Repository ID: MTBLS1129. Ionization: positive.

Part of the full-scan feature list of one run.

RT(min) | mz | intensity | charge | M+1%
6.86 | 348.289 | 6.3e3 | - | -
6.86 | 384.293 | 4.8e3 | - | -
6.87 | 494.358 | 1.7e4 | 1 | 25
6.87 | 496.372 | 1.1e4 | - | -
6.87 | 384.298 | 5.1e3 | - | -
6.88 | 480.307 | 4.6e3 | - | -
6.88 | 260.641 | 3.3e4 | - | -
6.88 | 520.273 | 1.7e4 | 1 | 22
6.88 | 477.228 | 1.3e4 | - | -
6.88 | 482.550 | 6.4e3 | - | -
6.88 | 215.092 | 5.4e3 | - | -
6.89 | 330.247 | 7.2e3 | - | -
6.90 | 476.372 | 4.6e3 | 1 | 34
6.90 | 562.326 | 1.0e4 | 1 | 28
6.90 | 282.673 | 5.5e3 | - | -
6.90 | 487.278 | 4.6e3 | - | -
6.91 | 524.606 | 3.0e4 | 1 | 4
6.91 | 608.323 | 1.6e4 | 1 | 34
6.91 | 184.073 | 1.3e4 | - | -
6.91 | 240.099 | 6.3e3 | - | -
6.91 | 631.330 | 6.1e3 | 1 | 28
6.91 | 290.669 | 5.3e3 | 2 | 30
6.91 | 364.251 | 4.7e3 | - | -
6.91 | 282.164 | 1.8e4 | - | -
6.91 | 323.638 | 7.0e3 | 2 | 43
6.91 | 506.361 | 6.7e3 | - | -
6.91 | 491.331 | 4.8e3 | - | -
6.92 | 627.537 | 4.4e3 | - | -
6.93 | 406.264 | 4.4e3 | - | -
6.93 | 343.286 | 4.0e3 | - | -
6.93 | 312.360 | 4.0e3 | - | -
6.94 | 140.998 | 1.2e4 | - | -
6.94 | 225.911 | 8.4e3 | - | -
6.94 | 312.364 | 4.2e3 | - | -
6.94 | 158.027 | 2.2e4 | 1 | 8
6.94 | 115.963 | 7.3e3 | - | -
6.94 | 413.270 | 5.0e3 | - | -
6.94 | 400.379 | 4.5e3 | 1 | 29
6.94 | 255.945 | 4.4e3 | - | -
6.94 | 400.277 | 4.3e3 | - | -
